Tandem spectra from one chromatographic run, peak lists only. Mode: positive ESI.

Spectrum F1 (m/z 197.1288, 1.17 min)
58.0725[0.078];70.0667[0.051];95.0637[0.099];113.0355[0.444];113.9511[0.185];
114.9562[0.208];141.0653[0.194];141.0946[0.097];152.9293[0.240];154.9142[0.076];
155.0767[0.149];155.0885[0.339];155.9811[0.262];197.1316[1.000]

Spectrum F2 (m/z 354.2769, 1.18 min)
88.0765[0.097];88.1134[1.000];98.9850[0.043];267.1734[0.094];354.2747[0.479]

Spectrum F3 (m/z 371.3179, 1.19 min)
57.0727[0.046];83.0505[0.069];147.0789[0.050];147.1157[0.079];159.0199[1.000];
165.0298[0.043];211.0506[0.065];215.0828[0.530]

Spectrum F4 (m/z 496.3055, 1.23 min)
83.0878[0.029];100.1135[0.444];119.0854[0.040];184.0712[0.022];263.1283[0.034];
397.2021[0.216];478.3195[0.021];496.3077[1.000]

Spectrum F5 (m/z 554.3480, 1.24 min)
100.1134[0.118];119.0869[0.045];371.2236[0.021];391.3512[0.020];413.2699[0.164];
455.2424[0.133];496.3271[0.021];501.3924[0.026];501.4057[0.021];507.2568[0.023];
513.0938[0.025];519.4055[0.121];537.4128[0.114];554.3461[1.000]

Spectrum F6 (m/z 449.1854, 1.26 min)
83.0507[0.027];117.0109[0.076];147.0203[0.063];149.0384[0.030];165.0306[0.031];
223.0519[0.029];224.0516[0.030];243.0192[0.292];320.0631[0.028];361.0981[0.046];
376.1079[0.037];417.1611[0.131];432.1800[0.275];449.1867[1.000]

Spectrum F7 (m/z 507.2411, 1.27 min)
59.0634[0.156];100.1135[0.012];184.0749[0.012];335.0407[0.017];414.7484[0.049];
434.1180[0.013];447.1268[0.026];447.1818[0.067];449.2104[0.029];449.2857[0.019];
472.3469[0.020];490.1950[0.013];490.3723[0.040];507.2418[1.000]

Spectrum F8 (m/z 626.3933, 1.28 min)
184.0737[0.088];550.3259[0.047];568.3397[1.000];626.3999[0.326]

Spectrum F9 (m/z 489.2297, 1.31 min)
59.0633[0.259];119.0862[0.031];120.0881[0.014];133.0644[0.058];134.0677[0.018];
135.0785[0.016];249.1105[0.068];250.1160[0.069];282.1430[0.014];310.1777[0.024];
416.2132[0.064];433.1282[0.014];472.2796[0.092];489.2270[1.000]

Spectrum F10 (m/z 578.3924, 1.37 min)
184.0736[0.111];502.3310[0.067];520.3405[1.000];578.3933[0.140]

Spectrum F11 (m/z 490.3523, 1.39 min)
88.0766[0.222];88.1133[1.000]

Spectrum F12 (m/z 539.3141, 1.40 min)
104.1071[0.066];319.1930[0.079];379.2843[0.039];391.3520[0.057];405.3723[0.055];
455.1890[0.069];467.3944[0.043];485.4035[0.049];502.3452[0.045];503.4081[0.222];
504.4163[0.152];521.4164[0.533];522.4244[0.056];539.3140[1.000]

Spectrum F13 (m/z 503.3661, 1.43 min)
83.0876[0.069];100.1132[1.000];101.1152[0.361];362.2813[0.073];404.2410[0.043];
485.2871[0.057];486.3549[0.051]

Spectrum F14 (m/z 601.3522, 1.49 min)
89.0610[0.123];100.1132[0.117];133.0854[0.275];134.0899[0.074];177.1121[0.150];
178.1145[0.043];221.1378[0.061];371.2259[0.052];372.2300[0.057];415.2546[0.667];
416.2551[1.000];519.3224[0.080];584.4442[0.195];601.3507[0.337]

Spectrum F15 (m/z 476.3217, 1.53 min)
74.0982[0.419];100.1177[0.032];225.0444[0.045];257.9641[0.027];337.2110[0.023];
375.1926[0.033];393.2195[0.051];431.1729[0.035];431.2088[0.309];431.2350[0.053];
433.2348[0.027];459.2724[0.027];459.2892[0.055];476.3192[1.000]

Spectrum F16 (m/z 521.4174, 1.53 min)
104.1074[0.144];124.9997[0.061];184.0729[0.749];185.0763[0.179];375.3629[0.069];
461.2564[0.061];462.2596[0.156];465.1804[0.055];467.3923[0.059];485.4053[0.076];
503.3350[0.287];503.4132[0.218];504.2423[0.120];521.4208[1.000]

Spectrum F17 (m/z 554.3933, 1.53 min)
184.0733[0.152];478.3288[0.078];496.3394[1.000];554.3926[0.129]

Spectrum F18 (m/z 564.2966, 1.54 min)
100.1114[0.061];119.0863[0.316];133.0641[0.045];235.1506[0.083];279.1189[0.105];
331.1448[0.187];413.1907[0.140];435.1732[0.051];477.2151[0.071];529.4117[0.093];
534.2999[0.068];547.2672[1.000];564.2982[0.574]

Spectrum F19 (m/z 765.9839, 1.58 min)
459.2496[0.217];518.3226[1.000];765.9898[0.221]

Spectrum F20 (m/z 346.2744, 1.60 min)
98.9849[0.260];100.1118[0.033];145.0995[0.034];174.9875[0.048];175.0005[0.085];
176.9931[0.131];250.9982[0.044];252.9947[0.177];284.0274[0.055];302.0353[0.071];
328.0086[0.096];329.0096[0.408];329.0920[0.096];346.2738[1.000]

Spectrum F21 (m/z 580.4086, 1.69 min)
184.0730[0.127];504.3450[0.061];522.3558[1.000];580.4077[0.182]

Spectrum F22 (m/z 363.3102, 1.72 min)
89.0561[0.083];133.0876[0.268];149.0138[0.086];165.1429[0.090];177.1053[0.093];
195.1234[1.000];198.9762[0.173];222.9137[0.105];227.1922[0.146];279.1550[0.088];
280.1703[0.132];280.2036[0.323];345.2017[0.098];346.0205[0.196]

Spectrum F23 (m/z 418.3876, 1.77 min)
83.0868[0.050];88.1144[0.021];100.1126[0.488];159.0774[0.023];345.2062[0.039];
358.1705[0.039];383.2723[0.031];383.3356[0.021];418.3906[1.000]

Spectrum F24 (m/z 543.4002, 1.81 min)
280.9953[0.025];483.2042[0.048];484.2449[0.019];487.1623[0.304];508.4224[0.014];
543.4016[1.000]

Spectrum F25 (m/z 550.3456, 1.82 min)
59.0631[0.149];100.1137[0.027];119.0868[0.052];183.0449[0.025];184.0728[0.388];
229.0034[0.041];237.1653[0.039];279.1287[0.034];435.1699[0.099];436.1778[0.028];
438.2099[0.034];491.2403[0.067];533.2933[0.172];550.3446[1.000]

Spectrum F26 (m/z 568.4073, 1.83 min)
100.1128[0.068];184.0737[0.317];492.3465[0.053];510.3553[1.000];568.4114[0.165]

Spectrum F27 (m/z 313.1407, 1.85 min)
91.0552[0.787];149.0233[1.000];205.0881[0.262];205.1053[0.058];220.1233[0.497];
235.1490[0.393];239.0782[0.040];295.2158[0.092];296.2163[0.058]

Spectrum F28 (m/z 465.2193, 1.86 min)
119.0856[0.082];197.0718[0.062];213.0534[0.062];220.1250[0.360];223.1506[0.111];
225.0679[0.072];235.1486[1.000];237.1639[0.237];259.0139[0.137];281.1117[0.087];
313.1380[0.110];331.1476[0.604];430.3432[0.055];448.3508[0.121]

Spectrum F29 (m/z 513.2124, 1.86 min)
457.1523[1.000];513.2159[0.377]

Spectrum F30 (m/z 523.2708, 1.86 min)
59.0629[0.136];86.0965[0.044];104.1073[0.187];105.1128[0.067];125.0006[0.067];
184.0736[1.000];185.0774[0.262];340.2930[0.041];505.3473[0.519];523.2724[0.643]

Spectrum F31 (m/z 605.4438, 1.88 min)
325.2122[1.000];605.4396[0.857]

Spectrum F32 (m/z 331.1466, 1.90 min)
91.0551[0.064];98.9853[0.069];149.0219[0.087];150.0276[0.047];176.9873[0.042];
205.0983[0.087];220.1252[0.609];223.1467[0.063];225.0703[0.052];235.1481[1.000];
313.1332[0.141];314.1459[0.139];331.1471[0.314]

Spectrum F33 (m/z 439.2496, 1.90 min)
135.0806[0.051];207.1007[0.042];319.1960[1.000];379.2169[0.169];439.2486[0.456]

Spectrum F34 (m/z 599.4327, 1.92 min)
59.0618[0.198];163.1142[0.102];184.0742[0.171];219.1755[0.670];319.1967[1.000];
436.2680[0.115];470.2296[0.448];492.3300[0.141];510.3448[0.198];511.3522[0.135];
512.3611[0.292];526.2963[0.515];539.3461[0.185];582.3596[0.153]

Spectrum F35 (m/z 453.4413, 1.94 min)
83.0892[0.089];100.1137[0.781];101.1103[0.085];319.3041[0.196];336.3265[0.541];
354.1773[0.063];354.3215[0.138];390.3398[0.125];393.2152[0.067];400.3286[0.076];
400.3360[0.065];418.3336[0.129];436.3713[0.070];453.4435[1.000]

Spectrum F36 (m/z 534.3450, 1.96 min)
104.1072[0.023];119.0862[0.021];329.2972[0.021];335.1766[0.024];377.0924[0.068];
433.1547[0.442];474.2650[0.038];475.2701[0.314];478.2113[0.048];489.2125[0.018];
517.2529[0.076];534.3424[1.000]

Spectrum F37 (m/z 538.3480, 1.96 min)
100.1131[0.092];259.0095[0.138];405.3741[0.128];409.1182[0.091];435.2416[0.130];
437.1784[0.090];439.2462[0.221];465.1814[0.134];467.3893[0.189];480.3460[1.000];
485.3980[0.095];503.4094[0.756];521.4206[0.622];538.3428[0.221]

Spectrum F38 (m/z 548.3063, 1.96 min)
119.0861[0.323];133.0658[0.066];184.0738[0.058];263.1285[0.101];397.2009[0.096];
411.1805[0.055];489.2384[0.072];531.2750[1.000];548.3082[0.565]

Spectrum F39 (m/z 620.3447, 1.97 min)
88.1139[0.092];100.1128[0.068];132.1373[0.055];184.0740[0.059];213.0519[0.112];
259.0140[0.187];465.1810[1.000];521.2395[0.170];533.2697[0.094]

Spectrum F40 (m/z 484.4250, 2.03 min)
89.0614[0.164];91.0657[0.043];133.0860[0.265];134.0908[0.097];135.0916[0.049];
177.1126[0.126];178.1158[0.090];179.1154[0.054];240.1522[0.043];283.1763[0.398];
284.1777[0.811];285.1807[1.000];467.3830[0.668];482.8697[0.044]

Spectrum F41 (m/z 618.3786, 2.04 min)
88.0769[0.104];88.1139[0.791];119.0861[0.302];133.0656[0.077];263.1283[0.131];
307.1185[0.055];397.1999[0.190];411.1812[0.078];531.2751[1.000]

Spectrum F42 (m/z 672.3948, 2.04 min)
133.0864[0.300];141.1414[0.213];142.1349[0.298];177.1097[0.167];184.1807[0.260];
449.1444[0.150];459.2859[1.000];489.3298[0.126];532.3388[0.486];559.0655[0.238];
612.3066[0.205];612.3201[0.219];613.3362[0.142];613.3574[0.135]

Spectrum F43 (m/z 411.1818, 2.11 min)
133.0644[0.681];133.0886[0.048];277.1035[0.059];296.1797[0.072];304.6974[0.052];
308.1502[0.057];310.1706[0.955];351.1978[0.072];351.2260[0.044];411.1789[1.000]

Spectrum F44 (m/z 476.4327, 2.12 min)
83.0874[0.017];100.1137[0.233];195.1260[0.019];295.1949[0.174];296.1989[0.312];
355.2166[0.032];356.2188[0.107];356.2586[0.013];377.3264[0.019];416.2372[0.026];
416.2662[0.022];459.3021[0.013];476.4298[1.000]

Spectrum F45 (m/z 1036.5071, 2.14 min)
397.2001[0.070];531.2737[1.000];548.2987[0.390];1036.5066[0.348]

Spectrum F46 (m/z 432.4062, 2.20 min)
83.0868[0.033];100.1135[0.451];119.0866[0.104];135.0805[0.048];281.1377[0.023];
415.2115[0.258];432.4050[1.000]

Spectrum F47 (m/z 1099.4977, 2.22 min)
546.3508[0.042];569.2324[1.000];843.5175[0.044];1039.4415[0.046];1055.6313[0.054];
1099.4841[0.228]

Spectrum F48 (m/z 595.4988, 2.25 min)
100.1140[0.078];279.2328[0.068];391.3609[0.109];405.3770[0.136];417.3284[0.045];
435.3421[0.121];535.3066[0.048];535.3624[0.053];541.4608[0.050];559.4703[0.430];
560.4747[0.193];577.4866[0.622];578.4994[0.066];595.4977[1.000]

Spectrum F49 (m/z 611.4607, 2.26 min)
184.0721[0.100];279.2368[0.254];280.2376[0.140];295.1961[0.835];355.2152[0.075];
404.3652[0.100];524.3736[0.495];540.4434[0.092];551.4391[0.920];558.4643[0.397];
576.4731[1.000];593.4744[0.086];594.4824[0.587];611.4615[0.362]

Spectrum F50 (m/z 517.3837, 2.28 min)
100.1139[0.036];223.0548[0.046];237.1512[0.153];239.1597[0.061];241.0682[0.028];
271.2065[0.040];301.2148[0.032];303.2285[0.032];353.2004[0.046];367.2703[0.023];
405.1261[0.162];457.3367[0.026];461.1881[0.554];517.3843[1.000]

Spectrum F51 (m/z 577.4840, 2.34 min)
119.0854[0.211];120.0892[0.082];133.0647[0.056];263.1272[0.053];321.2156[0.051];
375.3643[0.041];398.2061[0.097];412.1850[0.045];435.3415[0.049];531.2693[0.056];
532.2769[0.778];541.4655[0.046];559.4713[0.314];577.4771[1.000]

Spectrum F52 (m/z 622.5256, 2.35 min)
100.1137[0.118];104.1070[0.135];162.9457[0.061];184.0732[0.161];323.2257[0.058];
447.2179[0.121];459.2257[0.147];503.2438[0.129];506.2914[0.268];523.4290[0.066];
524.3616[0.053];562.3182[0.431];605.4354[0.044];622.5286[1.000]

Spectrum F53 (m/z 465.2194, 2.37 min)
119.0863[0.070];220.1261[0.402];223.1514[0.166];225.0661[0.066];235.1493[0.927];
237.1641[0.197];281.1108[0.086];299.1151[0.058];313.1389[0.074];331.1460[1.000];
361.2020[0.051];405.2164[0.061];465.2220[0.270]

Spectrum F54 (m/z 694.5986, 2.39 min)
83.0871[0.009];100.1131[0.135];184.0741[0.015];279.2305[0.011];577.4778[0.010];
579.5356[0.194];633.4442[0.010];634.4453[0.132];694.5974[1.000]

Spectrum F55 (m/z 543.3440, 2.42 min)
104.1073[0.069];162.9452[0.010];184.0752[0.010];240.0984[0.012];260.9288[0.010];
341.3042[0.024];447.2223[0.023];459.2191[0.025];503.2364[0.016];504.7911[0.010];
506.2902[0.030];506.3636[0.095];513.8066[0.056];543.3447[1.000]

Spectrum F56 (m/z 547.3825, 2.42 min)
104.1080[0.103];146.9821[0.046];342.3104[0.071];487.2818[0.179];488.2855[1.000]

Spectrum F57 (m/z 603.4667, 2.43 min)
321.2112[1.000];603.4680[0.738]

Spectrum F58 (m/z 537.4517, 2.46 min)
59.0643[0.075];101.1190[0.028];224.1847[0.052];277.2177[0.111];295.2257[0.117];
321.2188[0.031];403.2007[0.077];442.1278[0.029];477.2146[0.038];479.2054[0.031];
502.4013[0.094];519.4514[0.036];520.4039[0.245];537.4517[1.000]

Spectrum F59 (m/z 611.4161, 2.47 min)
184.0719[0.021];277.2175[0.011];279.2303[0.018];280.2423[0.010];298.2481[0.010];
524.3716[0.180];526.2953[0.010];540.4504[0.011];551.3661[0.008];558.4661[0.022];
567.2622[0.008];576.4757[0.069];594.4862[0.043];611.4162[1.000]

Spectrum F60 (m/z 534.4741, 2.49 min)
83.0882[0.012];100.1137[0.156];119.0858[0.021];120.0886[0.019];121.0964[0.008];
239.1499[0.012];244.1039[0.009];279.2307[0.006];399.2107[0.010];400.2133[0.011];
433.1389[0.010];435.3801[0.027];474.2904[0.008];534.4731[1.000]

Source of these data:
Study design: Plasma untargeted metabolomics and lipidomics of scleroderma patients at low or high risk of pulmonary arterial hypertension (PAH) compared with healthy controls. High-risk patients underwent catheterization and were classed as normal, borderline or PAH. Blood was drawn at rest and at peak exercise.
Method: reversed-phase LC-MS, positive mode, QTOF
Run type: pooled QC
Dataset: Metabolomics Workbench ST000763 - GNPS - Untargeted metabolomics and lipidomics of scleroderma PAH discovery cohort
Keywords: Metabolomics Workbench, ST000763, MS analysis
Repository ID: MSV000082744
